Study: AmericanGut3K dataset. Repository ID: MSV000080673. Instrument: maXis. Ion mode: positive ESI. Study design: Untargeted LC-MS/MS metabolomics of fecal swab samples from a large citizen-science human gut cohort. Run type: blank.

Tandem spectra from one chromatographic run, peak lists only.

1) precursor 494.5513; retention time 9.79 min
87.0489, 16 | 98.9847, 54 | 109.1014, 13 | 133.0869, 16 | 139.0349, 17 | 190.9740, 15 | 206.0872, 12 | 211.2332, 25 | 242.2897, 19 | 268.0743, 22 | 284.8122, 14 | 315.8282, 12 | 327.1793, 14 | 403.2420, 13 | 437.2151, 25 | 437.2474, 34 | 492.4970, 29 | 492.5547, 100

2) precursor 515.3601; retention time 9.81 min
198.0844, 42 | 244.9834, 55 | 255.2559, 42 | 256.2594, 58 | 293.3437, 39 | 318.8039, 31 | 327.1941, 40 | 331.1814, 39 | 336.1961, 42 | 338.6746, 51 | 440.9392, 34 | 469.3323, 36 | 495.8381, 40 | 496.4737, 52 | 512.5020, 70 | 513.2220, 40 | 513.3546, 100 | 513.5029, 66

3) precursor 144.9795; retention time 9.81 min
98.0575, 5 | 103.9595, 6 | 121.9656, 100 | 123.9715, 3 | 131.9603, 23 | 133.9570, 4 | 144.9825, 33

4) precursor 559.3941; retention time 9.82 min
87.0432, 100 | 90.9797, 28 | 108.0915, 27 | 117.0941, 33 | 198.9761, 21 | 226.9522, 28 | 243.1179, 30 | 261.1603, 27 | 267.2985, 23 | 335.2222, 20 | 342.9557, 27 | 369.2198, 25 | 397.1359, 26 | 403.2473, 38 | 411.2673, 21 | 513.3663, 38 | 515.3145, 34 | 556.3592, 60

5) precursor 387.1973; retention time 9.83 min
90.9766, 4 | 109.1003, 6 | 136.1175, 5 | 148.9313, 3 | 253.1723, 7 | 283.1562, 12 | 341.1761, 3 | 346.9590, 3 | 371.2314, 5 | 385.2574, 25 | 385.2974, 9 | 385.3541, 5 | 387.1976, 100

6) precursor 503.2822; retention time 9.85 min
99.0400, 5 | 165.9285, 4 | 168.0777, 6 | 266.8148, 3 | 272.9503, 4 | 278.0462, 4 | 282.3121, 3 | 304.9792, 4 | 312.2948, 5 | 415.2332, 5 | 457.2737, 8 | 457.5254, 5 | 458.2771, 4 | 461.1622, 4 | 501.1896, 5 | 501.3040, 4 | 501.3573, 12 | 503.2855, 100

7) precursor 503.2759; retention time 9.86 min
123.0770, 3 | 165.0972, 9 | 216.9352, 4 | 270.3112, 5 | 272.2928, 4 | 336.9810, 3 | 399.2274, 4 | 415.2261, 3 | 437.2185, 4 | 457.2756, 17 | 458.2767, 4 | 476.3982, 4 | 485.9674, 3 | 487.3229, 5 | 501.2566, 3 | 501.2931, 5 | 501.3419, 15 | 503.2814, 100

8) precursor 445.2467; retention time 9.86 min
107.9672, 4 | 119.0833, 5 | 148.9364, 5 | 159.1238, 7 | 162.1130, 5 | 184.8888, 4 | 216.9173, 5 | 274.9773, 7 | 277.0620, 5 | 341.1917, 6 | 363.1847, 5 | 399.2381, 13 | 442.4324, 5 | 442.5072, 7 | 443.2543, 3 | 443.3015, 23 | 443.3498, 11 | 445.2402, 100

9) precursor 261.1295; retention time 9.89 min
90.9753, 4 | 202.0855, 4 | 251.9072, 5 | 259.2484, 4 | 261.1313, 100

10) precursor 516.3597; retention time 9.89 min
180.1102, 97 | 181.9476, 88 | 208.2667, 71 | 255.0633, 59 | 256.8076, 59 | 289.9666, 82 | 348.2216, 62 | 446.9659, 71 | 457.2038, 65 | 513.3717, 59 | 513.5357, 74 | 514.3138, 100 | 514.5183, 62

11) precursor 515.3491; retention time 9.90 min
85.1091, 5 | 160.9802, 6 | 204.0928, 5 | 204.9918, 4 | 211.0988, 4 | 226.8734, 6 | 275.2026, 4 | 291.1192, 5 | 333.3229, 4 | 340.2929, 4 | 344.9315, 5 | 411.2835, 8 | 469.3037, 7 | 477.0122, 6 | 512.3827, 11 | 512.4938, 11 | 513.4250, 8 | 515.3566, 100

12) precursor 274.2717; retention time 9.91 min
76.9941, 8 | 85.0958, 9 | 124.0874, 9 | 168.0663, 9 | 175.1417, 5 | 224.0402, 7 | 272.2589, 7 | 274.2735, 100

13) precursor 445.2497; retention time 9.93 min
125.9742, 17 | 126.9943, 18 | 139.1534, 38 | 147.1011, 22 | 227.0729, 18 | 242.8447, 19 | 266.0076, 16 | 278.9273, 22 | 283.1641, 26 | 309.3841, 21 | 366.1417, 23 | 375.9579, 24 | 399.2362, 48 | 401.2461, 28 | 425.2738, 24 | 437.7521, 18 | 443.2940, 91 | 443.3370, 100

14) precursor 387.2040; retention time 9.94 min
132.1037, 10 | 133.0824, 11 | 185.8887, 13 | 252.0063, 9 | 258.9837, 10 | 267.0742, 9 | 267.2729, 10 | 283.1566, 24 | 313.1859, 8 | 341.1983, 36 | 342.1991, 10 | 371.2390, 9 | 385.1777, 8 | 385.2537, 100 | 385.3200, 10

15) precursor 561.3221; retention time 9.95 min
88.0461, 3 | 90.9791, 3 | 183.0601, 3 | 184.9488, 3 | 258.8172, 4 | 282.2829, 6 | 328.8475, 3 | 395.2378, 4 | 432.2551, 5 | 456.6973, 6 | 457.2819, 4 | 470.3192, 6 | 515.3172, 6 | 558.4607, 4 | 559.2812, 7 | 559.3802, 66 | 559.5156, 50 | 561.3264, 100

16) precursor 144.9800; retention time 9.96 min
121.9655, 100 | 122.9678, 4 | 131.9615, 18 | 144.9808, 38

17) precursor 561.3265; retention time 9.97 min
141.0862, 5 | 219.9305, 5 | 241.1287, 5 | 282.2862, 9 | 326.8748, 5 | 327.3307, 4 | 401.0594, 5 | 411.2760, 5 | 415.2381, 7 | 495.9742, 4 | 515.3229, 8 | 516.3190, 6 | 542.2517, 5 | 545.2943, 8 | 559.3811, 67 | 559.5135, 36 | 559.7186, 5 | 561.3240, 100

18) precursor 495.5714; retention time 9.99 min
89.0584, 5 | 119.0767, 9 | 243.2840, 4 | 281.1361, 5 | 319.7697, 4 | 326.8252, 4 | 328.8277, 4 | 334.8032, 4 | 388.9196, 5 | 436.2758, 5 | 437.1877, 4 | 489.1812, 4 | 489.7989, 5 | 492.5461, 4 | 493.2233, 16 | 493.3022, 5 | 493.3308, 4 | 495.5705, 100

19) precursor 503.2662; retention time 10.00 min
99.0808, 27 | 226.9506, 37 | 283.2703, 28 | 324.9489, 37 | 335.0201, 24 | 337.1235, 29 | 357.2021, 33 | 399.2233, 58 | 425.2910, 32 | 442.9972, 27 | 457.2094, 23 | 457.2820, 100 | 458.2679, 41 | 464.9340, 34 | 475.1182, 42 | 488.3575, 35 | 501.3403, 52 | 501.3895, 41

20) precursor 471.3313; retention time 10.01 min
104.1181, 5 | 151.1136, 4 | 224.1738, 5 | 233.0692, 4 | 256.9078, 4 | 285.0411, 6 | 297.1027, 4 | 302.8176, 6 | 306.8156, 5 | 332.9741, 4 | 400.9875, 4 | 404.9556, 5 | 432.0062, 4 | 468.3479, 4 | 468.5501, 10 | 469.3152, 5 | 469.5361, 4 | 471.3306, 100

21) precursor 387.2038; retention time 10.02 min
80.9480, 5 | 147.0703, 4 | 165.1636, 3 | 184.8743, 2 | 215.1780, 3 | 268.9807, 5 | 283.1566, 4 | 298.9845, 4 | 299.1558, 4 | 317.2399, 3 | 339.3507, 3 | 341.1937, 10 | 346.8696, 4 | 378.2349, 3 | 385.2060, 6 | 385.2544, 24 | 385.2890, 13 | 387.1992, 100

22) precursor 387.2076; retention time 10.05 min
80.9460, 17 | 162.9950, 13 | 177.1106, 11 | 182.0034, 19 | 220.9588, 9 | 281.0911, 7 | 284.1571, 9 | 317.2104, 13 | 318.9904, 9 | 341.1931, 14 | 385.2202, 20 | 385.2592, 100

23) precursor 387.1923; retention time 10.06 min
80.9452, 9 | 82.9428, 9 | 140.0738, 8 | 149.0208, 9 | 216.9234, 8 | 307.2552, 11 | 329.1697, 6 | 330.9685, 7 | 340.3427, 9 | 341.2043, 6 | 342.1925, 5 | 344.1714, 6 | 346.9797, 8 | 349.0520, 7 | 384.7300, 5 | 385.2191, 16 | 385.2572, 100

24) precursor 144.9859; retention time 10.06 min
117.9753, 3 | 121.9660, 100 | 122.9699, 4 | 131.9596, 12 | 144.9831, 18

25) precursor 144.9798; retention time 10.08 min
121.9652, 100 | 122.9744, 6 | 123.9645, 3 | 131.9621, 18 | 144.9830, 26

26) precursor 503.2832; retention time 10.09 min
107.9736, 6 | 164.9217, 6 | 270.9782, 6 | 319.1327, 3 | 324.3202, 3 | 335.2109, 4 | 368.2163, 4 | 369.2171, 4 | 399.2359, 5 | 456.7020, 3 | 457.2715, 10 | 476.6601, 3 | 477.0564, 5 | 483.3633, 4 | 501.2688, 4 | 501.3273, 21 | 503.2863, 100

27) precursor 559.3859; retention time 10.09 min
87.0443, 19 | 99.0822, 8 | 208.9116, 7 | 283.1760, 6 | 284.2905, 6 | 285.1317, 7 | 322.1810, 12 | 361.2311, 6 | 369.9544, 5 | 499.2623, 6 | 513.3468, 5 | 515.2300, 6 | 515.3225, 12 | 516.3363, 9 | 517.0571, 6 | 539.2593, 6 | 555.8574, 6 | 559.3844, 100

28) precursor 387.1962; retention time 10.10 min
341.0439, 3 | 341.1614, 3 | 341.1939, 12 | 343.2063, 3 | 345.2360, 4 | 346.0436, 4 | 383.8979, 4 | 384.2712, 4 | 385.2191, 6 | 385.2601, 13 | 387.2012, 100

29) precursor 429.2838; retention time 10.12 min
90.9731, 13 | 145.0194, 5 | 304.9825, 7 | 312.0040, 4 | 374.7488, 12 | 383.2110, 5 | 383.2940, 7 | 405.9464, 5 | 409.0963, 6 | 427.2534, 5 | 427.3054, 100 | 429.2841, 32

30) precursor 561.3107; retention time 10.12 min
119.1009, 4 | 203.0750, 6 | 260.9265, 5 | 282.2808, 15 | 287.1518, 5 | 310.3063, 20 | 313.2766, 5 | 391.0982, 4 | 433.0481, 4 | 445.2397, 5 | 457.2833, 6 | 515.3129, 6 | 516.3118, 6 | 542.4326, 5 | 559.0978, 7 | 559.3804, 100 | 559.5140, 34 | 559.5530, 13

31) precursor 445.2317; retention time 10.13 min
107.9632, 20 | 158.9597, 25 | 184.9872, 18 | 218.9194, 13 | 239.9901, 24 | 309.1317, 41 | 328.2443, 14 | 334.9533, 14 | 341.1956, 17 | 369.2327, 14 | 399.2361, 85 | 400.2303, 60 | 401.2416, 20 | 441.4467, 14 | 443.2933, 100 | 443.3676, 26

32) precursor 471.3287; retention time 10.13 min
215.1458, 6 | 232.9789, 12 | 258.8981, 9 | 329.1638, 7 | 345.1909, 6 | 401.1560, 6 | 409.2521, 6 | 424.3434, 10 | 428.9792, 7 | 467.5414, 7 | 468.5410, 27 | 469.3493, 5 | 469.5480, 12 | 471.3295, 100

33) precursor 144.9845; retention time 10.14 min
121.9659, 100 | 131.9637, 14 | 144.9819, 20

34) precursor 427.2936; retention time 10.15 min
90.9762, 100 | 186.0771, 29 | 188.9081, 33 | 190.9716, 23 | 344.1573, 36 | 366.8896, 31 | 381.2472, 28 | 385.1123, 26 | 389.7199, 29 | 422.3867, 20 | 424.4956, 48 | 425.2273, 49 | 425.3517, 39 | 425.4875, 26

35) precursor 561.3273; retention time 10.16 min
123.0785, 5 | 137.0577, 6 | 282.2799, 18 | 289.1275, 6 | 311.2973, 4 | 328.8874, 8 | 344.7760, 4 | 363.1620, 4 | 408.9604, 4 | 444.0064, 5 | 444.1874, 6 | 457.2706, 8 | 515.3175, 8 | 516.3221, 11 | 543.7987, 5 | 559.3784, 100 | 559.5210, 29 | 561.3224, 86

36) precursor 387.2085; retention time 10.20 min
80.9478, 23 | 81.0709, 18 | 126.0877, 17 | 133.0876, 22 | 221.1294, 20 | 318.9945, 30 | 320.1501, 15 | 321.2412, 11 | 336.2417, 14 | 341.1942, 47 | 357.1345, 27 | 379.8195, 14 | 385.2570, 100 | 385.6795, 13

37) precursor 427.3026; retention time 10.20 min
90.9794, 7 | 121.0315, 11 | 177.2203, 6 | 220.9565, 9 | 226.9510, 9 | 241.2674, 8 | 260.9415, 6 | 261.9378, 7 | 288.9659, 5 | 360.8604, 9 | 367.2827, 6 | 387.1793, 6 | 398.0604, 6 | 424.4886, 10 | 425.1671, 6 | 425.2892, 5 | 427.3027, 100

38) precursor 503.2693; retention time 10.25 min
87.0432, 48 | 198.0333, 54 | 209.0393, 38 | 238.0438, 26 | 262.0896, 29 | 335.2103, 45 | 373.1324, 33 | 388.0066, 33 | 399.2335, 55 | 436.9857, 36 | 437.2004, 72 | 457.2868, 26 | 458.2765, 65 | 459.2830, 33 | 473.1937, 26 | 501.0986, 30 | 501.3369, 52 | 501.3703, 100

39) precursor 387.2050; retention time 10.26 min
80.9463, 32 | 82.9450, 17 | 90.9778, 15 | 216.9203, 14 | 218.9244, 17 | 229.0080, 22 | 304.9838, 18 | 313.1829, 15 | 341.1932, 51 | 342.1960, 14 | 365.2514, 31 | 371.1867, 17 | 372.2758, 14 | 383.9436, 14 | 385.1670, 20 | 385.2152, 82 | 385.2540, 100 | 385.2955, 29

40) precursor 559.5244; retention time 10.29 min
87.0440, 100 | 90.9744, 36 | 140.0739, 47 | 183.0617, 23 | 224.0805, 24 | 261.1663, 30 | 273.2299, 34 | 303.1046, 38 | 319.2113, 37 | 353.2637, 23 | 356.9807, 28 | 477.9944, 44 | 488.9925, 29 | 515.3205, 87 | 516.3277, 31 | 556.5410, 30 | 557.3711, 43 | 557.4272, 37

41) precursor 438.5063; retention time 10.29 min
87.0456, 6 | 98.9832, 3 | 162.8993, 2 | 177.1642, 4 | 186.2200, 3 | 227.1946, 4 | 304.0022, 2 | 319.1422, 2 | 381.1700, 3 | 396.9850, 3 | 421.0969, 2 | 438.5016, 100

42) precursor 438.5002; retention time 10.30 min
98.9805, 7 | 107.0860, 2 | 115.9674, 2 | 145.0837, 2 | 203.1253, 2 | 217.0870, 2 | 239.1505, 2 | 308.9517, 3 | 311.8344, 2 | 319.1932, 2 | 325.0533, 2 | 368.9900, 3 | 378.1974, 2 | 380.2113, 2 | 396.0098, 2 | 396.9887, 2 | 436.4888, 2 | 438.5047, 100

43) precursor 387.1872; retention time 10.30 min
80.9438, 10 | 147.1197, 9 | 327.0632, 8 | 340.2338, 7 | 341.1980, 41 | 342.9182, 6 | 364.6654, 13 | 371.2248, 12 | 385.2599, 100

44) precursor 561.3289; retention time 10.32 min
168.0726, 10 | 184.8943, 9 | 204.1269, 7 | 219.9821, 6 | 226.1212, 5 | 282.2713, 13 | 357.3036, 8 | 396.8959, 4 | 399.2205, 7 | 483.2847, 4 | 514.0706, 6 | 515.3217, 7 | 516.3254, 5 | 536.3574, 4 | 559.3774, 97 | 559.5101, 38 | 559.5877, 5 | 561.3235, 100

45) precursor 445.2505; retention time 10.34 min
133.0829, 17 | 173.0842, 20 | 191.1476, 10 | 216.9147, 8 | 247.2363, 12 | 262.1476, 12 | 276.9641, 9 | 341.1950, 15 | 357.1852, 11 | 377.2250, 11 | 378.9777, 11 | 391.2212, 15 | 399.2359, 54 | 400.2370, 12 | 441.3476, 9 | 442.2849, 16 | 443.2323, 8 | 443.2968, 100

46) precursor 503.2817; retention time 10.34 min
168.0265, 4 | 180.9189, 4 | 203.1344, 5 | 212.9346, 4 | 214.1177, 6 | 341.1789, 5 | 359.1899, 6 | 386.9743, 4 | 394.8213, 4 | 400.2246, 4 | 422.9697, 4 | 457.2749, 31 | 458.2817, 7 | 459.3005, 7 | 460.9536, 5 | 501.3134, 11 | 501.3586, 10 | 503.2797, 100

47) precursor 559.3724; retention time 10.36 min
115.0730, 46 | 131.0328, 48 | 227.0327, 40 | 261.1625, 52 | 374.0963, 52 | 442.2996, 35 | 489.0688, 48 | 513.8599, 49 | 514.3825, 41 | 515.3314, 100 | 531.3492, 35 | 534.9240, 38 | 536.8691, 68 | 539.4984, 38 | 540.0309, 38 | 540.3814, 40 | 541.3475, 38 | 556.3547, 36

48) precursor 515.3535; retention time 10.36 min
133.9733, 4 | 209.0139, 5 | 245.1047, 4 | 283.2645, 6 | 303.9747, 4 | 312.1673, 4 | 348.8553, 4 | 385.2328, 5 | 425.0003, 5 | 447.0864, 5 | 468.3060, 7 | 469.3122, 17 | 495.3904, 4 | 500.8130, 4 | 513.1832, 7 | 513.3398, 4 | 513.5283, 6 | 515.3513, 100

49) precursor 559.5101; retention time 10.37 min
81.0303, 7 | 87.0460, 6 | 145.0836, 6 | 200.0922, 6 | 226.9489, 6 | 311.2226, 10 | 313.0230, 8 | 356.0466, 7 | 491.0264, 6 | 502.0852, 8 | 511.3791, 7 | 515.3158, 10 | 516.2811, 6 | 516.3222, 11 | 536.0948, 7 | 557.4086, 10 | 557.5904, 9 | 559.5171, 100

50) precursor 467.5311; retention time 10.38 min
89.0609, 3 | 150.1049, 4 | 239.1490, 3 | 241.0110, 3 | 242.2797, 3 | 269.1380, 2 | 298.9577, 2 | 342.0361, 4 | 398.2882, 4 | 402.0713, 3 | 407.2039, 2 | 407.2452, 2 | 445.0076, 4 | 453.3387, 3 | 464.7527, 3 | 465.3201, 2 | 465.7109, 4 | 467.5374, 100

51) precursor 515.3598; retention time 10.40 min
225.0399, 5 | 226.8722, 4 | 256.2407, 4 | 349.0078, 4 | 349.1949, 6 | 445.2489, 5 | 469.2060, 5 | 470.3106, 3 | 487.3018, 4 | 504.3094, 3 | 511.8322, 3 | 511.9564, 3 | 512.3351, 5 | 512.5002, 3 | 513.3660, 12 | 513.4148, 3 | 513.7725, 3 | 515.3573, 100

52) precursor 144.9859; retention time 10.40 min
121.9662, 100 | 131.9610, 25 | 144.9827, 23

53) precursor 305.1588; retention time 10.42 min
79.0546, 8 | 91.0533, 7 | 113.0619, 12 | 158.9677, 6 | 260.8881, 6 | 303.0776, 10 | 303.1674, 5 | 303.3188, 6 | 305.1551, 100

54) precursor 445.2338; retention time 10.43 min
222.9948, 4 | 332.9204, 5 | 341.1917, 8 | 384.9832, 4 | 399.2443, 12 | 405.0074, 6 | 436.7705, 4 | 442.5191, 4 | 443.2469, 8 | 443.3024, 38 | 443.3442, 16 | 445.2387, 100

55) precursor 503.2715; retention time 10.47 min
89.0476, 100 | 107.9656, 46 | 203.0773, 62 | 226.9313, 50 | 254.9760, 54 | 419.0011, 48 | 422.2238, 50 | 437.2012, 81 | 442.2331, 48 | 444.9686, 52 | 452.9839, 54 | 457.2657, 73 | 458.1854, 54 | 459.3069, 88 | 500.5338, 73 | 501.2677, 56 | 501.3268, 77 | 501.4153, 81

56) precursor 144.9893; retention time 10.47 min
85.0418, 5 | 121.9663, 100 | 123.9668, 3 | 131.9602, 15

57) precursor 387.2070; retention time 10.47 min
184.8866, 4 | 254.9001, 4 | 299.1503, 3 | 341.1966, 15 | 342.1937, 8 | 343.2011, 3 | 384.2784, 4 | 385.0661, 4 | 385.2210, 5 | 385.2589, 17 | 387.2014, 100

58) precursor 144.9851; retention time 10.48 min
120.9961, 4 | 121.9657, 100 | 122.9731, 7 | 131.9608, 21 | 144.9834, 28

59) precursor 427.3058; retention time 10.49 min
82.9453, 4 | 90.9784, 8 | 143.9465, 4 | 190.9065, 7 | 190.9701, 8 | 215.0619, 5 | 223.0296, 5 | 226.9559, 5 | 354.3099, 5 | 386.9727, 3 | 425.3074, 5 | 425.5049, 7 | 427.3042, 100

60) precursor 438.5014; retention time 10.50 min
85.1026, 3 | 87.0463, 2 | 90.9774, 2 | 98.9833, 4 | 146.9135, 2 | 227.1973, 7 | 269.9941, 2 | 303.1158, 3 | 313.0920, 4 | 319.1898, 2 | 336.9254, 3 | 357.0093, 4 | 368.9851, 2 | 372.0773, 3 | 399.1890, 2 | 425.8434, 3 | 438.5038, 100
